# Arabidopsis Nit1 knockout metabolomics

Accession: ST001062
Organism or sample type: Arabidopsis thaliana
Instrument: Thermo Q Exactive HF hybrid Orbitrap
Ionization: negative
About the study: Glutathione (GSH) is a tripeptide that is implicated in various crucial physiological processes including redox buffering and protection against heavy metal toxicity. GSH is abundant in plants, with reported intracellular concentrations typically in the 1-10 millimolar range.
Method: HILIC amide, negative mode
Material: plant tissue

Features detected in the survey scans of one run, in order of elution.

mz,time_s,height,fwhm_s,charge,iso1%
76.520,539,2.8e5,3,-,-
221.066,539,2.7e5,6,-,-
104.034,539,2.6e5,5,-,-
544.146,539,2.4e5,4,1,21
292.031,539,2.1e5,14,-,-
267.072,539,1.6e6,4,1,9
91.002,539,1.9e6,20,-,-
133.041,539,4.1e5,7,-,-
249.055,540,1.1e6,3,1,8
391.055,540,3.5e5,5,1,14
404.105,541,1.3e6,3,1,15
118.050,541,2.1e5,2,-,-
101.023,541,4.9e5,6,1,7
89.023,541,4.9e5,14,-,-
331.948,541,2.7e5,7,1,15
323.029,542,2.2e6,4,1,9
112.984,542,5.5e5,2,-,-
132.986,542,3.2e5,6,-,-
100.932,542,2.9e5,10,-,-
571.145,542,2.3e5,3,1,17
549.163,542,3.1e5,3,1,27
485.164,543,3.1e6,2,1,22
224.067,543,1.2e6,3,1,10
113.034,543,7.5e5,3,-,-
566.115,543,6.8e5,3,1,21
342.004,543,2.4e5,3,1,18
507.146,543,8.1e5,2,1,21
264.060,543,6.5e5,4,1,11
327.056,543,5.6e5,4,-,-
480.148,543,4.6e5,3,1,18
529.128,543,2.7e5,3,1,20
60.519,543,2.7e5,3,-,-
243.075,543,2.1e5,3,-,-
276.073,544,6.4e5,4,1,9
132.984,545,3.1e5,2,-,-
146.965,545,1.5e6,3,-,-
217.991,545,9.1e5,2,-,-
133.015,546,8.1e5,2,-,-
187.119,546,2.2e5,2,-,-
132.985,546,3.6e5,6,-,-
